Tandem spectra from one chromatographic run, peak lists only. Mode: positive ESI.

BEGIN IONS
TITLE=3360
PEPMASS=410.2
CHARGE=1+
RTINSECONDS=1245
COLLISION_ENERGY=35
249.1 9
357.2 6
369.0 4
374.1 4
375.0 40
391.9 14
392.7 100
401.1 11
401.7 4
END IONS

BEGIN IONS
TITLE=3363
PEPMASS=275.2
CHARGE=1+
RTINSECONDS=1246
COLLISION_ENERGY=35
115.1 100
END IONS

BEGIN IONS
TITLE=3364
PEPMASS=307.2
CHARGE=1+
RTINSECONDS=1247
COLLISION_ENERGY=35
199.1 100
247.1 79
265.9 38
END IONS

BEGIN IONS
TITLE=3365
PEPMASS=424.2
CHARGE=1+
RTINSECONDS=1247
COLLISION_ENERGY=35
141.1 12
159.0 5
231.1 8
249.0 34
335.1 5
353.0 19
370.9 42
388.1 23
389.0 100
406.5 19
END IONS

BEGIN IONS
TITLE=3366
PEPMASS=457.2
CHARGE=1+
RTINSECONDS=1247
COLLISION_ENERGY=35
149.2 60
151.2 5
191.2 100
193.1 7
209.2 55
411.2 16
412.1 38
413.4 8
415.1 31
421.1 9
439.2 33
441.1 6
447.7 5
448.4 6
END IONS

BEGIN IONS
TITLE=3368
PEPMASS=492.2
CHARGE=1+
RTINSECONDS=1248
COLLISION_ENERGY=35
191.2 8
209.2 16
421.1 70
439.0 26
447.2 9
455.2 6
456.6 18
457.3 28
473.3 40
474.1 100
475.2 24
482.1 14
483.1 8
484.3 5
END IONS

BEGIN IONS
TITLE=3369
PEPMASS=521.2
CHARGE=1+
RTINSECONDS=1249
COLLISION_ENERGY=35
163.1 5
181.1 16
287.2 5
311.1 14
391.1 100
445.3 4
503.2 18
END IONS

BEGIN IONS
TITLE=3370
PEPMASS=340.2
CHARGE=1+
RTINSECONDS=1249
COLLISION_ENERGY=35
231.0 26
249.1 9
287.0 16
304.8 100
END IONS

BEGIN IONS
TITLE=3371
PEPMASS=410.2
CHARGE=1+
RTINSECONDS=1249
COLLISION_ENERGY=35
249.0 9
356.9 9
374.3 7
375.0 36
391.9 15
392.8 100
END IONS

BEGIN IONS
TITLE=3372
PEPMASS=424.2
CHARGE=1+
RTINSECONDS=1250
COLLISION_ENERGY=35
141.1 10
159.1 5
231.2 5
249.1 17
353.0 13
368.1 6
371.1 23
377.9 5
387.5 6
388.9 100
406.2 11
406.9 11
415.1 7
END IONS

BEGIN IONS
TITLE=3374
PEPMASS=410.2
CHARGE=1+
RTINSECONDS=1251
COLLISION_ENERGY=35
163.1 24
249.0 9
357.1 7
374.4 7
375.0 34
391.3 4
392.1 19
392.8 100
END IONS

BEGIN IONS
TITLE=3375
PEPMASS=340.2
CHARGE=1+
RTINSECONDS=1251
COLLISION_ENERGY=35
231.0 26
248.9 12
287.0 16
304.9 100
END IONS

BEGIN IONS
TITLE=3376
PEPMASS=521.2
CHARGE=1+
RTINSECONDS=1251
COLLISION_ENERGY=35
163.0 6
181.0 19
287.1 5
311.1 15
390.3 12
391.3 100
445.3 4
503.2 13
END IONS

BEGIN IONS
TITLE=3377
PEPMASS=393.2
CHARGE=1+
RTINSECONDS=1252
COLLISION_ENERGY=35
149.1 10
150.1 5
249.2 21
273.1 4
319.0 15
338.9 9
346.9 23
352.0 6
356.4 6
357.1 25
374.3 19
375.1 100
384.3 4
END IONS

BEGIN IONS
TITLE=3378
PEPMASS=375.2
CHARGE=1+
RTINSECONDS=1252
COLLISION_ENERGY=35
127.1 9
211.1 11
231.1 37
235.1 8
249.0 100
289.0 50
307.0 11
314.4 9
315.4 25
316.4 10
321.2 21
331.0 10
339.0 35
357.2 89
END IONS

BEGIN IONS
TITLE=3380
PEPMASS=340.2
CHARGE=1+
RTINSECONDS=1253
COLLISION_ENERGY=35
231.0 32
248.9 15
287.1 18
304.2 11
305.0 100
305.9 6
321.1 6
END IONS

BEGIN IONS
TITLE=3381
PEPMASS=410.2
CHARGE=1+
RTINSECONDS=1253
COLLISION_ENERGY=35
249.0 16
357.2 7
374.3 9
375.1 39
392.1 25
392.8 100
END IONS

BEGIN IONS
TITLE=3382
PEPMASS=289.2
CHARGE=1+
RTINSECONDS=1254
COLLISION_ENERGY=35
87.2 22
131.1 19
133.2 28
183.1 50
201.1 100
229.3 11
243.3 22
END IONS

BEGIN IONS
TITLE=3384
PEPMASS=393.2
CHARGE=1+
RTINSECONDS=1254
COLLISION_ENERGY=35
149.2 12
150.1 6
249.0 16
301.0 6
318.9 22
331.7 6
339.2 8
347.0 25
352.0 8
356.2 6
357.1 24
374.2 16
375.0 100
384.1 8
END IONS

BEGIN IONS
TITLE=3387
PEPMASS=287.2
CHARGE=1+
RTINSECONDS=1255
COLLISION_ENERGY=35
86.2 26
130.2 21
132.2 28
182.2 48
200.1 100
228.3 11
241.2 22
END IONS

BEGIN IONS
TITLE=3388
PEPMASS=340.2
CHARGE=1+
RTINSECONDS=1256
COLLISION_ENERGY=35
231.0 29
249.1 12
287.0 17
304.3 14
305.0 100
END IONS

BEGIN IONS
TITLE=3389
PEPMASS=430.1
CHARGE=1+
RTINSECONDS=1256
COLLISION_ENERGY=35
377.0 14
394.5 17
395.1 100
411.5 4
412.7 89
END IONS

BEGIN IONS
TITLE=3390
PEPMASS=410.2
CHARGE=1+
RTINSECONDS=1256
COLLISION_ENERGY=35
248.9 16
357.0 9
374.9 42
392.1 28
392.9 100
END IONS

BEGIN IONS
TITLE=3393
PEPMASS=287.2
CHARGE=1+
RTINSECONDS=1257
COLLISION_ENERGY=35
86.1 24
130.1 23
132.2 30
182.3 53
200.2 100
228.2 11
241.3 21
END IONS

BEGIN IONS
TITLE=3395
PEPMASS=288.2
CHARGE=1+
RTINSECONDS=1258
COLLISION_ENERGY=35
86.1 24
87.1 14
130.1 26
131.0 10
132.1 38
133.2 15
182.2 52
183.3 33
200.1 100
201.1 67
228.2 11
229.2 8
241.2 13
242.3 23
END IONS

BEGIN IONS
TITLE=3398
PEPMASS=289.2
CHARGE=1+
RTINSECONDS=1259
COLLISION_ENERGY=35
86.1 4
87.1 31
131.1 21
132.3 8
133.1 35
182.4 7
183.3 49
184.3 6
200.3 13
201.2 100
202.3 10
229.2 8
243.3 25
END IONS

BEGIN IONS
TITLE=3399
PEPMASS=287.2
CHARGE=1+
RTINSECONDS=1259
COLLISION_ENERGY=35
86.1 25
130.1 20
132.1 30
182.1 48
200.2 100
228.1 11
241.2 24
END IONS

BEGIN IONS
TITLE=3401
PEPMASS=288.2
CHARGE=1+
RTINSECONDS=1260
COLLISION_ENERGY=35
86.1 29
87.2 10
130.1 23
131.1 9
132.2 30
133.2 12
182.1 47
183.3 31
200.2 100
201.3 52
228.2 11
229.3 4
241.2 15
242.3 22
END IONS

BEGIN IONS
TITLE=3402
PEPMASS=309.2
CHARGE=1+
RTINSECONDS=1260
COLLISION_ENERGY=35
103.0 6
120.2 7
121.1 100
143.1 12
147.1 74
165.1 11
167.1 71
193.1 72
203.1 18
220.4 12
221.1 71
263.2 28
268.0 10
291.0 11
END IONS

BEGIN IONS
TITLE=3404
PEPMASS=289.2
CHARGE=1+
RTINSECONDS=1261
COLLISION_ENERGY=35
87.1 34
131.1 18
132.1 6
133.2 33
182.5 9
183.2 48
184.2 5
200.4 15
201.2 100
202.3 14
229.3 12
242.1 4
243.2 33
244.3 6
END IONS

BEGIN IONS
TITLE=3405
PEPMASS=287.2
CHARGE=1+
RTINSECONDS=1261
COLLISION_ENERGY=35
86.1 27
130.0 23
132.2 31
182.2 51
200.2 100
228.2 11
241.3 29
END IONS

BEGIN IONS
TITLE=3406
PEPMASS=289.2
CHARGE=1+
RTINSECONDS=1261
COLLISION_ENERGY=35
87.1 24
88.2 10
131.2 17
132.2 13
133.2 28
134.1 20
183.2 20
184.3 43
201.2 53
202.3 100
230.3 15
244.2 50
249.1 6
END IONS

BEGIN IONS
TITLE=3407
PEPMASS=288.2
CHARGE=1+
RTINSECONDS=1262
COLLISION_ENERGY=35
86.1 22
87.1 11
130.1 19
131.2 9
132.1 34
133.2 17
182.1 50
183.2 28
200.1 100
201.2 55
228.1 12
229.2 7
241.3 21
242.4 37
END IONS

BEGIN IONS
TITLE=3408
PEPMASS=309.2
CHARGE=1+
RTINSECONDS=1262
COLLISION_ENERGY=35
120.2 7
121.1 100
143.2 11
147.1 66
165.1 12
167.1 60
193.1 73
203.1 19
207.2 7
220.3 7
221.1 59
263.2 27
267.9 16
290.9 10
END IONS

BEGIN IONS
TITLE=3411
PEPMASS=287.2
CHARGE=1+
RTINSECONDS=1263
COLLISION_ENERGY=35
86.2 24
130.1 18
132.1 28
182.2 47
200.1 100
228.3 11
241.2 41
END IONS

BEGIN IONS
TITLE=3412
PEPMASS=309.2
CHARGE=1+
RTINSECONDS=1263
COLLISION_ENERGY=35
120.2 7
121.1 100
143.2 7
147.0 72
165.1 10
167.2 64
175.0 9
193.2 67
203.2 19
221.1 85
263.3 29
268.0 32
291.2 22
295.1 12
END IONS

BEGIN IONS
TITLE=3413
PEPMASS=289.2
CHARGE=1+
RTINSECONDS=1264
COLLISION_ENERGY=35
87.1 21
88.2 13
131.1 12
133.1 26
134.1 14
183.3 24
184.3 57
201.2 43
202.2 100
230.1 13
243.4 9
244.2 59
249.0 11
272.1 15
END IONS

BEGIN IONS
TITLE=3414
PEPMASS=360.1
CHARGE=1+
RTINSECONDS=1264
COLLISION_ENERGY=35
145.2 6
231.0 15
248.9 100
266.1 45
END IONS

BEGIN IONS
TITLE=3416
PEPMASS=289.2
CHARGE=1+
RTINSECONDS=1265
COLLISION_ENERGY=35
87.2 26
131.1 21
133.1 30
171.2 12
183.2 57
185.1 16
200.3 12
201.2 100
202.2 13
229.3 11
242.2 11
243.2 44
244.2 8
271.1 10
END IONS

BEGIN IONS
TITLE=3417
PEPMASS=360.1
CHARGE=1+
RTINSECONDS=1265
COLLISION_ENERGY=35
145.0 10
231.1 21
248.4 21
249.0 100
266.1 53
END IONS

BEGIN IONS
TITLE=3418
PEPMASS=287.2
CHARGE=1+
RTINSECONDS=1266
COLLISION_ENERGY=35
86.2 21
130.1 21
132.0 42
182.3 54
200.2 100
228.3 12
241.3 44
269.2 12
END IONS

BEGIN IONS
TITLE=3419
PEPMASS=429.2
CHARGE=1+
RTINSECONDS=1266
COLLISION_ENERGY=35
163.2 19
181.2 13
205.2 17
223.3 60
271.3 4
289.3 13
307.2 11
341.1 4
375.2 13
393.2 50
411.1 100
END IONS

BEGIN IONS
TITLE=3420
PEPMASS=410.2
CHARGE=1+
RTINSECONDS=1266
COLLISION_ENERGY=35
249.0 7
264.9 4
339.0 12
356.3 7
357.1 21
366.2 4
374.2 4
375.0 12
392.6 100
401.2 6
END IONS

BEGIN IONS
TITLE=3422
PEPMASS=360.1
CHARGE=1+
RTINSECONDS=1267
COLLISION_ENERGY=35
145.1 10
231.0 17
248.4 18
249.0 100
250.0 4
266.1 53
END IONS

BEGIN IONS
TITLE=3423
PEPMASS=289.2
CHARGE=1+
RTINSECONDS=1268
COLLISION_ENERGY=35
87.1 29
131.1 23
133.2 29
171.2 15
183.2 50
185.1 17
201.1 100
229.2 12
243.4 37
271.2 11
END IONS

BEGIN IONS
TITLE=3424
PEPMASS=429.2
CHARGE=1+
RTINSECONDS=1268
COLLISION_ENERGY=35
163.1 18
181.1 12
205.1 17
223.2 59
271.2 4
289.1 12
307.2 11
341.1 5
375.2 9
393.2 46
411.2 100
END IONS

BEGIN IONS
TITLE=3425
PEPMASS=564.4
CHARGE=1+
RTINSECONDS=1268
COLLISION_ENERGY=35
547.2 100
END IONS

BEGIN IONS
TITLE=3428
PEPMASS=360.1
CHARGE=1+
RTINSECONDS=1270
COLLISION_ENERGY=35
145.0 7
231.0 17
248.9 100
250.1 5
266.0 47
341.1 8
343.0 5
END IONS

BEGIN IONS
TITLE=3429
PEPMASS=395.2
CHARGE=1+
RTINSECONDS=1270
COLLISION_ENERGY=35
147.1 44
175.0 100
193.2 23
203.1 21
213.2 11
221.1 10
239.2 11
269.2 8
289.0 7
349.4 12
366.4 6
367.3 15
376.7 7
377.4 9
END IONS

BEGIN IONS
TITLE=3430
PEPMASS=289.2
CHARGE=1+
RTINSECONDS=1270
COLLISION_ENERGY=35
87.2 25
131.2 21
133.1 38
171.2 21
183.2 45
184.4 6
185.1 13
201.3 100
229.2 11
243.3 40
271.1 26
END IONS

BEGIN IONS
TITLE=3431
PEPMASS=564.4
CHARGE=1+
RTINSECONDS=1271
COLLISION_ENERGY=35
547.2 100
END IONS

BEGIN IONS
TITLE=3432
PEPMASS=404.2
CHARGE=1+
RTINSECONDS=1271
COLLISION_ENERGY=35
249.1 6
351.0 100
368.1 6
368.9 9
386.5 17
END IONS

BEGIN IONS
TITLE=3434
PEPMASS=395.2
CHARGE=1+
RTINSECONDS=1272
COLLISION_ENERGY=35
146.1 11
147.1 62
174.1 17
175.1 100
193.1 25
203.1 20
213.2 14
220.4 8
221.2 9
239.2 11
349.3 10
366.6 9
367.3 16
377.1 10
END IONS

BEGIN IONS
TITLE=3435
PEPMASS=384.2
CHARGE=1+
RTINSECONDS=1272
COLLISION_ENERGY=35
293.0 11
310.9 100
END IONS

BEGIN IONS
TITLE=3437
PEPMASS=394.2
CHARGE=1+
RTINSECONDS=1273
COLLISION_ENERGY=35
146.0 32
147.2 59
174.1 60
175.1 100
192.2 14
193.2 23
202.2 11
203.1 16
213.2 13
221.0 12
347.3 11
365.4 17
366.3 12
367.3 13
END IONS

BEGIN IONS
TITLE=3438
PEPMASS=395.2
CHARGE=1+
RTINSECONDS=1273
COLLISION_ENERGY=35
115.1 6
147.1 50
148.1 6
175.0 100
176.1 14
193.1 23
203.1 20
213.1 11
221.0 12
239.1 12
262.2 7
349.2 11
367.3 23
368.3 7
END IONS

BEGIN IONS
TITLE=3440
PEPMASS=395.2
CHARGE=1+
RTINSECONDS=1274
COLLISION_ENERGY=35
146.1 8
147.0 48
174.1 15
175.1 100
176.2 7
193.2 20
203.1 18
213.2 9
221.2 10
239.1 8
349.3 13
367.3 17
376.0 7
377.1 8
END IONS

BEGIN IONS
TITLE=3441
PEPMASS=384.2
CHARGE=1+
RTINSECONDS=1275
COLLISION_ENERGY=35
293.1 11
310.8 100
END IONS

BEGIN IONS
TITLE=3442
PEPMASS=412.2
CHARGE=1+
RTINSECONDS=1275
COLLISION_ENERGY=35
275.2 34
292.9 79
310.8 100
394.1 6
END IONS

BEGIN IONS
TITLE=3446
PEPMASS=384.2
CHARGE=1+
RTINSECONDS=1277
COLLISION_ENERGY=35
293.0 10
310.9 100
END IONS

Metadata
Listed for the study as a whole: Physcomitrium patens, blank sample
Acquired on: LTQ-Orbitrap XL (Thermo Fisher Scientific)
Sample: treatment: 15N treatment; strain: Gransden; organism: Physcomitrium patens
Dataset: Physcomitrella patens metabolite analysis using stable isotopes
